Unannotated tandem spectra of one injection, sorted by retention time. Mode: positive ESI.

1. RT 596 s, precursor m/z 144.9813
m=84.9608;h=26
m=121.9660;h=999
m=131.9579;h=130
m=144.9808;h=133

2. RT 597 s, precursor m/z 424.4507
m=89.0642;h=35
m=113.1336;h=37
m=172.1772;h=32
m=200.2010;h=102
m=223.1212;h=63
m=239.1621;h=34
m=250.9039;h=37
m=254.9850;h=40
m=322.1497;h=34
m=407.3355;h=36
m=422.0921;h=31
m=422.1982;h=42
m=422.2373;h=59
m=424.4537;h=999

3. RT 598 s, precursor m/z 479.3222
m=87.0421;h=43
m=98.1041;h=48
m=98.9845;h=390
m=124.9401;h=74
m=142.9523;h=32
m=165.1539;h=32
m=307.2222;h=28
m=311.1394;h=170
m=312.1414;h=90
m=409.2037;h=35
m=465.3809;h=23
m=476.2935;h=26
m=476.4518;h=26
m=479.3230;h=999

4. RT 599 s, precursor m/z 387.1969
m=171.0135;h=40
m=281.1679;h=55
m=295.2113;h=52
m=297.2839;h=86
m=317.9212;h=40
m=341.1780;h=48
m=341.1934;h=56
m=342.2227;h=60
m=345.1763;h=55
m=385.1654;h=36
m=385.2886;h=376
m=385.4257;h=36
m=385.4640;h=42
m=387.2002;h=999

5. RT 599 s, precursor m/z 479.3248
m=89.0573;h=49
m=98.9864;h=320
m=116.9946;h=74
m=223.0949;h=32
m=311.1048;h=29
m=351.1511;h=40
m=360.2144;h=40
m=421.2401;h=37
m=435.3070;h=45
m=435.3566;h=32
m=445.3108;h=31
m=463.3710;h=40
m=476.8060;h=34
m=479.3264;h=999

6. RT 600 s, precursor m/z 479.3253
m=98.9833;h=230
m=124.9389;h=31
m=125.0618;h=25
m=217.1021;h=19
m=310.9720;h=22
m=311.1321;h=23
m=312.1385;h=23
m=333.1401;h=20
m=369.9519;h=24
m=377.3346;h=24
m=437.0108;h=21
m=463.4173;h=20
m=476.2931;h=31
m=479.3253;h=999

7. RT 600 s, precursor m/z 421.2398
m=117.0882;h=54
m=146.9779;h=52
m=191.9004;h=73
m=221.0542;h=178
m=227.2115;h=77
m=246.8458;h=50
m=321.1378;h=121
m=322.1442;h=52
m=341.2623;h=59
m=394.2108;h=65
m=405.2941;h=52
m=419.1914;h=61
m=419.2741;h=123
m=421.2335;h=999

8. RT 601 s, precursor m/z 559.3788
m=87.0457;h=264
m=124.0821;h=80
m=145.0892;h=66
m=321.2379;h=49
m=387.4072;h=52
m=396.1848;h=65
m=457.2816;h=51
m=485.9989;h=55
m=515.3257;h=57
m=540.4190;h=49
m=556.3856;h=117
m=557.3701;h=154
m=557.4494;h=83
m=559.3782;h=999

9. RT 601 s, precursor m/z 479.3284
m=89.0621;h=40
m=98.9852;h=44
m=109.0993;h=66
m=116.9939;h=126
m=124.9358;h=75
m=142.9484;h=40
m=219.1409;h=50
m=248.1330;h=42
m=260.1487;h=36
m=267.1682;h=44
m=310.2742;h=37
m=311.1309;h=78
m=425.2626;h=45
m=479.3239;h=999

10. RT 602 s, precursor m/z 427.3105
m=90.9759;h=278
m=171.1434;h=216
m=226.9497;h=196
m=239.9975;h=278
m=308.1593;h=268
m=311.2965;h=175
m=324.3130;h=206
m=340.9767;h=216
m=341.1896;h=350
m=424.4481;h=999
m=425.2803;h=607
m=425.3430;h=546
m=425.4717;h=443

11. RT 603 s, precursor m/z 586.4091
m=124.0882;h=253
m=269.2456;h=200
m=331.2076;h=233
m=479.7500;h=326
m=498.4223;h=186
m=499.0113;h=193
m=500.9995;h=186
m=518.6884;h=186
m=559.0319;h=193
m=581.1641;h=180
m=582.8024;h=220
m=583.2213;h=233
m=583.9014;h=200
m=586.4159;h=999

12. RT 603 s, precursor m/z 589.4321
m=81.0706;h=51
m=227.9945;h=45
m=240.2725;h=50
m=248.0975;h=50
m=313.6990;h=42
m=323.1515;h=47
m=422.2339;h=66
m=586.3630;h=56
m=586.4104;h=275
m=586.4871;h=53
m=586.9009;h=89
m=587.4122;h=335
m=587.5476;h=219
m=589.4267;h=999

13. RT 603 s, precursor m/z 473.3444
m=82.9449;h=36
m=98.9608;h=29
m=98.9843;h=131
m=128.1493;h=31
m=144.0744;h=46
m=162.1372;h=36
m=305.9138;h=32
m=329.1758;h=54
m=331.1478;h=43
m=446.1945;h=34
m=454.3706;h=32
m=470.1386;h=37
m=471.3315;h=700
m=473.3496;h=999

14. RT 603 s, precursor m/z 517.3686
m=175.1344;h=43
m=186.9289;h=37
m=293.3034;h=34
m=321.1265;h=38
m=427.2709;h=35
m=433.2199;h=39
m=457.3430;h=49
m=479.3320;h=198
m=484.1841;h=41
m=509.3296;h=35
m=514.8672;h=42
m=515.3149;h=300
m=515.3572;h=852
m=517.3714;h=999

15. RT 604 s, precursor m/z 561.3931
m=124.0873;h=92
m=130.1638;h=52
m=166.9218;h=51
m=213.0460;h=54
m=222.2256;h=58
m=415.2282;h=80
m=504.2413;h=54
m=515.3161;h=141
m=516.3273;h=77
m=529.7990;h=57
m=558.3614;h=89
m=559.3886;h=999
m=559.5193;h=310
m=561.3975;h=885

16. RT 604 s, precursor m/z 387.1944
m=211.1759;h=140
m=216.9222;h=114
m=283.1600;h=342
m=296.3420;h=140
m=341.1916;h=197
m=385.2064;h=197
m=385.2551;h=999
m=385.2897;h=782

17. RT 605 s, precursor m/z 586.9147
m=147.1192;h=202
m=281.2986;h=153
m=283.2475;h=153
m=318.2664;h=273
m=385.1989;h=197
m=430.8431;h=186
m=447.8540;h=169
m=539.3553;h=158
m=552.8918;h=164
m=567.4484;h=186
m=583.3912;h=197
m=584.4548;h=448
m=584.5588;h=213
m=586.9139;h=999

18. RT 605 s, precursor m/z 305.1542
m=108.0800;h=38
m=190.9611;h=45
m=199.1697;h=45
m=200.1066;h=39
m=212.2392;h=94
m=256.9238;h=36
m=303.1328;h=58
m=305.1573;h=999

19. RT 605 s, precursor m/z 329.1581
m=90.9779;h=109
m=124.0858;h=121
m=179.0992;h=118
m=207.1225;h=115
m=208.9075;h=65
m=267.0658;h=71
m=283.0300;h=96
m=283.1478;h=112
m=284.1632;h=87
m=313.3148;h=84
m=327.2175;h=62
m=327.2410;h=56
m=327.3802;h=226
m=329.1554;h=999

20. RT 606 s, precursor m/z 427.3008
m=81.0702;h=46
m=184.8873;h=41
m=258.8906;h=48
m=285.8160;h=69
m=301.0731;h=48
m=311.2971;h=66
m=324.2941;h=46
m=324.3237;h=89
m=349.1147;h=55
m=388.2873;h=57
m=425.2414;h=44
m=425.2780;h=142
m=425.3119;h=82
m=427.3056;h=999

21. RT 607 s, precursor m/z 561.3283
m=143.0857;h=37
m=171.1380;h=28
m=183.0937;h=29
m=205.1363;h=29
m=282.2885;h=33
m=303.1773;h=29
m=415.2280;h=30
m=489.6969;h=33
m=495.0105;h=33
m=515.3169;h=93
m=559.3204;h=51
m=559.3801;h=999
m=559.5170;h=106
m=561.3254;h=750

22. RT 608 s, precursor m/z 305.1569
m=91.0536;h=111
m=113.0588;h=50
m=204.0842;h=57
m=222.9759;h=73
m=229.1975;h=59
m=281.0026;h=71
m=281.9395;h=43
m=305.1576;h=999

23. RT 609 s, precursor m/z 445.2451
m=87.0453;h=39
m=167.9970;h=44
m=184.8913;h=49
m=189.0866;h=42
m=199.1521;h=40
m=276.8810;h=39
m=358.9676;h=42
m=399.2219;h=57
m=404.9713;h=40
m=442.0699;h=52
m=443.2054;h=58
m=443.2963;h=406
m=443.3325;h=508
m=445.2401;h=999

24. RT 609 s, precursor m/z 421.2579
m=95.0638;h=182
m=135.0209;h=198
m=146.9808;h=578
m=184.0866;h=190
m=221.0565;h=281
m=295.2257;h=215
m=321.1444;h=999
m=333.1320;h=173
m=343.2310;h=380
m=345.2027;h=215
m=377.3286;h=173
m=405.4135;h=190
m=419.1824;h=248
m=419.2849;h=215

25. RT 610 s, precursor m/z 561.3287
m=87.0559;h=43
m=117.0885;h=44
m=124.0931;h=48
m=204.1346;h=50
m=309.3336;h=43
m=325.2225;h=41
m=349.1736;h=44
m=355.1432;h=56
m=482.0643;h=47
m=559.2182;h=59
m=559.2726;h=55
m=559.3781;h=926
m=559.5163;h=293
m=561.3265;h=999

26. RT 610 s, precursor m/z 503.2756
m=165.9240;h=92
m=177.1025;h=69
m=254.9921;h=79
m=269.3102;h=85
m=324.0183;h=79
m=353.2360;h=137
m=399.2440;h=148
m=457.2042;h=79
m=457.3463;h=58
m=458.2826;h=79
m=460.0012;h=58
m=500.3882;h=90
m=501.2013;h=63
m=501.3799;h=999

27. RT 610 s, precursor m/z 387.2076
m=172.0917;h=108
m=201.1605;h=170
m=266.2464;h=113
m=297.3299;h=149
m=304.9632;h=206
m=315.0838;h=93
m=339.3564;h=118
m=341.1966;h=510
m=385.1405;h=103
m=385.2542;h=999
m=385.2964;h=562

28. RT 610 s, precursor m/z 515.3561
m=118.0935;h=40
m=177.1114;h=46
m=237.1476;h=69
m=247.1245;h=46
m=345.2460;h=81
m=369.2333;h=48
m=382.7925;h=44
m=471.2936;h=46
m=471.9683;h=67
m=512.4100;h=83
m=512.5020;h=123
m=512.9847;h=90
m=513.3497;h=52
m=515.3586;h=999

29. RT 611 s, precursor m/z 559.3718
m=124.0880;h=599
m=318.2177;h=542
m=319.2232;h=485
m=476.9273;h=528
m=498.2838;h=457
m=515.3235;h=714
m=541.4022;h=556
m=556.3658;h=728
m=556.3889;h=785
m=556.4404;h=514
m=557.3150;h=999
m=557.3738;h=985
m=557.4116;h=571
m=557.4454;h=642

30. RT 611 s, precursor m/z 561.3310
m=124.0856;h=135
m=184.0756;h=42
m=237.1506;h=61
m=287.1733;h=54
m=297.0065;h=93
m=299.8147;h=42
m=310.3113;h=73
m=323.0109;h=42
m=479.3342;h=56
m=497.2000;h=44
m=515.3141;h=123
m=559.3801;h=947
m=559.5168;h=302
m=561.3244;h=999

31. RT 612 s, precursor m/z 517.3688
m=89.0589;h=41
m=177.0591;h=40
m=177.1114;h=43
m=227.2049;h=52
m=250.1785;h=47
m=255.2282;h=44
m=448.0797;h=56
m=469.3113;h=44
m=479.3263;h=112
m=498.4186;h=55
m=514.4096;h=38
m=515.3230;h=583
m=515.3578;h=999
m=517.3727;h=854

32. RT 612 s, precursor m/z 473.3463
m=80.9467;h=68
m=87.0483;h=61
m=133.0871;h=95
m=177.1125;h=47
m=243.1625;h=49
m=298.1032;h=64
m=370.9406;h=44
m=407.2049;h=46
m=413.1854;h=68
m=419.2790;h=53
m=434.0075;h=56
m=471.3343;h=999
m=471.5068;h=51
m=473.3414;h=968

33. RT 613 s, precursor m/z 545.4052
m=173.0168;h=62
m=185.9705;h=73
m=380.9911;h=58
m=403.2388;h=55
m=408.8756;h=55
m=450.2836;h=64
m=456.3316;h=53
m=478.9653;h=90
m=479.3221;h=194
m=480.3179;h=128
m=542.3394;h=60
m=542.8807;h=98
m=543.3893;h=135
m=545.4058;h=999

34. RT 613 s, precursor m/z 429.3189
m=90.9768;h=164
m=106.9625;h=40
m=134.0200;h=57
m=135.0807;h=55
m=145.1032;h=76
m=165.0950;h=48
m=165.1652;h=50
m=167.0714;h=84
m=308.9683;h=97
m=317.1707;h=73
m=321.6677;h=52
m=427.3029;h=957
m=427.3566;h=99
m=429.3186;h=999

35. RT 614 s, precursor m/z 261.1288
m=206.0538;h=37
m=242.1554;h=26
m=259.2865;h=26
m=261.1304;h=999

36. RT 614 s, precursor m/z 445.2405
m=89.0619;h=41
m=149.1371;h=67
m=199.0731;h=38
m=299.2597;h=73
m=302.1165;h=37
m=341.1829;h=41
m=387.1825;h=41
m=387.2135;h=43
m=399.2328;h=116
m=400.2554;h=51
m=443.2018;h=43
m=443.2930;h=323
m=443.3363;h=321
m=445.2408;h=999

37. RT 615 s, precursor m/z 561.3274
m=283.1573;h=47
m=310.3131;h=89
m=373.1327;h=60
m=443.3764;h=42
m=457.2838;h=107
m=459.2855;h=52
m=515.3203;h=166
m=516.3302;h=60
m=517.3156;h=65
m=558.5176;h=49
m=559.3066;h=68
m=559.3774;h=706
m=559.5160;h=210
m=561.3224;h=999

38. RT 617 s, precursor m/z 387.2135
m=91.0564;h=189
m=97.0993;h=279
m=119.0105;h=307
m=162.9957;h=168
m=177.1086;h=203
m=217.9342;h=237
m=319.1794;h=210
m=330.3466;h=182
m=339.8502;h=189
m=341.1916;h=293
m=371.2307;h=223
m=385.1024;h=349
m=385.2575;h=999
m=385.2940;h=712

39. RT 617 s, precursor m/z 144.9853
m=119.9740;h=34
m=121.9653;h=999
m=131.9612;h=257
m=132.9657;h=24

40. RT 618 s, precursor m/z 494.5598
m=98.9832;h=599
m=158.9618;h=581
m=240.9587;h=581
m=268.1836;h=509
m=284.2673;h=472
m=307.8210;h=418
m=309.8062;h=490
m=313.1803;h=581
m=334.8050;h=599
m=436.2827;h=636
m=436.3572;h=472
m=489.7957;h=563
m=491.2948;h=472
m=492.5496;h=999

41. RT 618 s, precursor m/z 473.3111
m=98.9851;h=38
m=166.0920;h=35
m=203.1093;h=44
m=261.8489;h=44
m=269.2362;h=36
m=271.2585;h=34
m=415.0282;h=28
m=432.9045;h=32
m=435.3135;h=39
m=465.7057;h=28
m=471.1997;h=32
m=471.2303;h=46
m=471.3284;h=999
m=471.7678;h=54

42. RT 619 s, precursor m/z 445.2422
m=157.1257;h=25
m=206.8944;h=30
m=257.1587;h=36
m=276.9561;h=33
m=283.1345;h=33
m=295.1802;h=31
m=311.1577;h=47
m=341.1909;h=49
m=385.1589;h=44
m=399.2527;h=151
m=418.0797;h=25
m=443.2994;h=300
m=443.3326;h=495
m=445.2397;h=999

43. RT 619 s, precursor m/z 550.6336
m=185.7738;h=31
m=296.3330;h=35
m=298.3481;h=145
m=301.3531;h=23
m=413.9069;h=32
m=427.3388;h=26
m=479.3207;h=94
m=479.6655;h=23
m=480.3271;h=34
m=547.3406;h=75
m=547.3892;h=56
m=548.3364;h=45
m=548.3709;h=33
m=550.6304;h=999

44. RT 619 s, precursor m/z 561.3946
m=135.9672;h=35
m=180.1134;h=39
m=282.2811;h=134
m=354.9674;h=34
m=402.1924;h=41
m=463.8222;h=40
m=515.3077;h=85
m=557.4044;h=41
m=558.5361;h=44
m=558.6372;h=41
m=559.3759;h=828
m=559.5198;h=112
m=559.8726;h=78
m=561.3959;h=999

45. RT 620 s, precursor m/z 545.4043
m=90.9745;h=90
m=106.9521;h=57
m=124.9405;h=55
m=231.0982;h=61
m=275.1805;h=48
m=479.3273;h=276
m=480.3244;h=44
m=509.4790;h=67
m=515.7872;h=50
m=536.0516;h=44
m=543.3432;h=149
m=543.3867;h=346
m=543.4534;h=48
m=545.3971;h=999

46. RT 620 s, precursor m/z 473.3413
m=90.9773;h=38
m=98.9898;h=36
m=178.1108;h=49
m=217.0197;h=25
m=218.0934;h=49
m=251.0832;h=79
m=270.8640;h=48
m=338.9729;h=31
m=380.3210;h=31
m=430.9811;h=31
m=459.4044;h=40
m=471.3310;h=769
m=471.7382;h=30
m=473.3470;h=999

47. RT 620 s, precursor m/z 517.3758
m=81.0690;h=39
m=173.0178;h=36
m=299.0560;h=52
m=319.1864;h=37
m=349.1953;h=38
m=479.3269;h=82
m=494.8561;h=39
m=514.3499;h=65
m=514.8383;h=39
m=515.2197;h=39
m=515.2664;h=46
m=515.3568;h=985
m=515.5916;h=38
m=517.3709;h=999

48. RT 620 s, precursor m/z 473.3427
m=87.0478;h=61
m=90.9780;h=76
m=98.9799;h=113
m=170.0857;h=52
m=210.1028;h=56
m=311.1630;h=67
m=354.7122;h=56
m=428.2520;h=50
m=460.4516;h=56
m=471.3281;h=930
m=471.3622;h=628
m=471.5432;h=63
m=471.7493;h=87
m=473.3371;h=999

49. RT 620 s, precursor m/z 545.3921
m=125.1281;h=170
m=168.0790;h=163
m=198.0157;h=244
m=267.0836;h=229
m=283.2726;h=244
m=303.1427;h=185
m=411.0328;h=185
m=427.1230;h=200
m=479.3289;h=807
m=480.3582;h=281
m=525.7891;h=163
m=542.3941;h=170
m=543.3230;h=163
m=543.3964;h=999

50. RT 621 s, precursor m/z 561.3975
m=89.0615;h=67
m=111.0467;h=61
m=214.1558;h=51
m=256.0883;h=53
m=282.2652;h=51
m=310.3194;h=56
m=330.8468;h=50
m=437.2464;h=53
m=479.3260;h=56
m=515.3136;h=95
m=559.0871;h=53
m=559.3792;h=912
m=559.5167;h=289
m=561.3967;h=999

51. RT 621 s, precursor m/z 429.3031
m=131.0710;h=53
m=167.1046;h=55
m=311.3020;h=60
m=312.2943;h=41
m=324.3247;h=121
m=382.2043;h=65
m=388.4416;h=72
m=412.0169;h=68
m=427.3047;h=999

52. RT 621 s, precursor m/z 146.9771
m=123.9641;h=999
m=124.6920;h=95
m=133.9582;h=149

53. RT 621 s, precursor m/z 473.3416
m=98.9846;h=214
m=254.1312;h=47
m=360.3230;h=40
m=379.1729;h=40
m=379.9407;h=65
m=402.1351;h=35
m=427.2728;h=58
m=428.3215;h=53
m=438.4175;h=56
m=470.4651;h=46
m=471.1109;h=35
m=471.2581;h=56
m=471.3289;h=938
m=473.3422;h=999

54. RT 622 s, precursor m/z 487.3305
m=102.0935;h=333
m=175.0355;h=319
m=319.9992;h=291
m=341.1860;h=278
m=343.1671;h=361
m=404.9770;h=333
m=421.2344;h=333
m=425.3132;h=250
m=484.3718;h=250
m=484.4098;h=305
m=485.2666;h=236
m=485.3030;h=610
m=485.3567;h=999
m=485.4257;h=458

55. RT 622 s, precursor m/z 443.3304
m=352.6873;h=193
m=353.1809;h=140
m=359.0294;h=71
m=373.2242;h=58
m=374.1906;h=60
m=389.6602;h=74
m=399.2338;h=85
m=434.8331;h=48
m=441.2098;h=67
m=441.2851;h=90
m=441.3168;h=94
m=441.3593;h=97
m=443.3340;h=999

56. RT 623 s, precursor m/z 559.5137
m=87.0445;h=81
m=89.0624;h=38
m=165.0202;h=34
m=390.9799;h=43
m=512.9607;h=48
m=514.9597;h=36
m=515.3231;h=106
m=518.9760;h=39
m=548.0508;h=38
m=556.3526;h=65
m=556.3979;h=70
m=557.3956;h=98
m=557.5286;h=45
m=559.5206;h=999

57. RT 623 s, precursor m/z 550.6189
m=133.0867;h=314
m=298.3501;h=999
m=299.3568;h=505
m=309.3259;h=348
m=419.2014;h=337
m=429.2430;h=393
m=466.9626;h=292
m=467.3349;h=370
m=479.3230;h=561
m=480.3166;h=404
m=540.8349;h=449
m=547.3770;h=460
m=548.3069;h=337
m=548.3477;h=909

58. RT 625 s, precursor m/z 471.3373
m=89.0594;h=536
m=133.0976;h=629
m=202.0103;h=611
m=213.2225;h=814
m=293.1404;h=555
m=345.2433;h=629
m=362.0348;h=500
m=371.1573;h=518
m=400.9985;h=444
m=427.2749;h=999
m=468.7954;h=703
m=468.9942;h=463
m=469.2902;h=500
m=469.3773;h=481

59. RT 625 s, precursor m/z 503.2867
m=328.0428;h=54
m=333.1927;h=67
m=393.2080;h=46
m=399.2381;h=89
m=412.2788;h=46
m=436.9717;h=54
m=445.2400;h=48
m=457.2766;h=129
m=458.2659;h=55
m=462.9990;h=46
m=489.0039;h=55
m=501.3680;h=396
m=501.5013;h=79
m=503.2809;h=999

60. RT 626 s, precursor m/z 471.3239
m=97.0296;h=69
m=161.0142;h=47
m=347.3621;h=69
m=363.2985;h=62
m=385.2986;h=42
m=415.2845;h=49
m=451.3817;h=49
m=452.3115;h=40
m=468.1884;h=42
m=468.3491;h=53
m=468.5430;h=146
m=469.3086;h=117
m=469.3619;h=111
m=471.3283;h=999

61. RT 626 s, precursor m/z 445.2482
m=152.8090;h=221
m=191.1399;h=173
m=339.0549;h=126
m=353.9776;h=156
m=354.1841;h=138
m=357.1948;h=233
m=396.9937;h=161
m=399.2338;h=353
m=400.2194;h=197
m=442.3166;h=251
m=443.0292;h=96
m=443.3017;h=832
m=443.3309;h=999
m=443.4542;h=132

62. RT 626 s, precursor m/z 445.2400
m=109.0240;h=60
m=118.0920;h=42
m=226.1118;h=48
m=277.1090;h=44
m=300.1489;h=40
m=324.1329;h=41
m=326.3086;h=41
m=341.2036;h=68
m=352.6747;h=37
m=400.2360;h=66
m=441.7704;h=40
m=443.2873;h=250
m=443.3291;h=266
m=445.2455;h=999

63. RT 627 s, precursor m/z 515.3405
m=133.0880;h=999
m=149.0452;h=466
m=170.8952;h=333
m=179.0016;h=413
m=295.1645;h=333
m=353.2379;h=560
m=445.2457;h=307
m=495.3874;h=307
m=512.2631;h=307
m=512.4048;h=320
m=513.3754;h=639
m=513.4114;h=959
m=513.5045;h=560
m=513.5446;h=373

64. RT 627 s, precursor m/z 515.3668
m=87.0443;h=369
m=89.0582;h=321
m=133.0819;h=333
m=162.0126;h=369
m=198.9583;h=535
m=231.0422;h=452
m=281.0334;h=321
m=291.2155;h=333
m=359.2134;h=381
m=477.2930;h=452
m=489.8113;h=392
m=512.5182;h=452
m=513.3442;h=404
m=513.4196;h=999

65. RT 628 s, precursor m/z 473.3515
m=91.0416;h=44
m=98.9873;h=38
m=130.9434;h=45
m=133.0869;h=32
m=156.9540;h=44
m=158.9751;h=37
m=267.1528;h=31
m=281.1110;h=37
m=305.0906;h=38
m=440.1534;h=39
m=455.3449;h=51
m=470.8486;h=38
m=471.3328;h=782
m=473.3448;h=999

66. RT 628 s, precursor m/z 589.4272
m=157.1207;h=57
m=199.1667;h=118
m=203.0572;h=78
m=255.9711;h=65
m=281.8912;h=89
m=303.9008;h=59
m=413.9778;h=81
m=555.3487;h=65
m=571.3730;h=65
m=586.4083;h=59
m=586.4935;h=59
m=587.4059;h=246
m=587.5448;h=416
m=589.4297;h=999

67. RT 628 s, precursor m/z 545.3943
m=145.0863;h=199
m=170.0846;h=188
m=306.9081;h=166
m=479.3240;h=999
m=480.3244;h=276
m=511.7338;h=193
m=513.3178;h=177
m=525.3906;h=193
m=537.3490;h=155
m=541.3690;h=304
m=542.9795;h=210
m=543.3306;h=226
m=543.3812;h=265
m=543.4371;h=259

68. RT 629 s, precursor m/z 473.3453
m=98.9856;h=40
m=201.0239;h=59
m=219.0439;h=86
m=234.9418;h=50
m=243.1195;h=43
m=251.0566;h=41
m=267.1845;h=59
m=387.2480;h=36
m=405.1504;h=41
m=436.9634;h=52
m=442.8246;h=49
m=471.3294;h=704
m=471.3691;h=350
m=473.3414;h=999

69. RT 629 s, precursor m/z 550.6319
m=81.0309;h=30
m=115.0738;h=28
m=129.9888;h=31
m=133.0899;h=36
m=266.2404;h=29
m=296.3298;h=35
m=298.3495;h=144
m=299.3538;h=45
m=479.3206;h=73
m=547.3031;h=52
m=548.3208;h=30
m=548.3828;h=35
m=548.8697;h=41
m=550.6298;h=999

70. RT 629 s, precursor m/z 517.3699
m=221.0596;h=74
m=245.0005;h=36
m=254.9740;h=33
m=308.1846;h=35
m=365.1068;h=38
m=399.2605;h=50
m=439.2980;h=46
m=449.9242;h=36
m=469.3090;h=36
m=479.3399;h=72
m=497.2831;h=39
m=515.3103;h=396
m=515.3550;h=924
m=517.3723;h=999

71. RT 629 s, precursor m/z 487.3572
m=153.0506;h=55
m=189.9763;h=62
m=229.0471;h=55
m=256.9786;h=80
m=320.1849;h=65
m=465.0510;h=85
m=484.3579;h=47
m=484.4657;h=122
m=485.2207;h=47
m=485.2522;h=50
m=485.3077;h=60
m=485.3860;h=92
m=487.3635;h=999

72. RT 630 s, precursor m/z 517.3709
m=87.0440;h=30
m=89.0611;h=68
m=189.0499;h=36
m=233.0848;h=37
m=298.9780;h=34
m=479.3196;h=87
m=480.3340;h=31
m=489.1297;h=38
m=503.3160;h=30
m=514.3423;h=36
m=515.2336;h=38
m=515.3547;h=999
m=515.4771;h=52
m=517.3695;h=929

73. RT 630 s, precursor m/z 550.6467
m=124.9319;h=252
m=179.0854;h=229
m=191.1844;h=259
m=218.9159;h=348
m=298.3417;h=999
m=299.3462;h=355
m=479.3208;h=378
m=480.3322;h=348
m=481.2791;h=244
m=534.5649;h=266
m=547.2867;h=400
m=547.3674;h=555
m=548.3129;h=252
m=548.3705;h=244

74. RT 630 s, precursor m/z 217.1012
m=80.9464;h=225
m=90.9780;h=40
m=217.1052;h=999

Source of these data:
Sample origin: Homo sapiens
Instrument: maXis impact HD
This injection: method: reverse-phase C18 LC-MS, maXis Impact HD qTOF; material: stool (fecal swab); extract: 90% ethanol-water
Study: American Gut Phase 1 - Metabolomics
Repository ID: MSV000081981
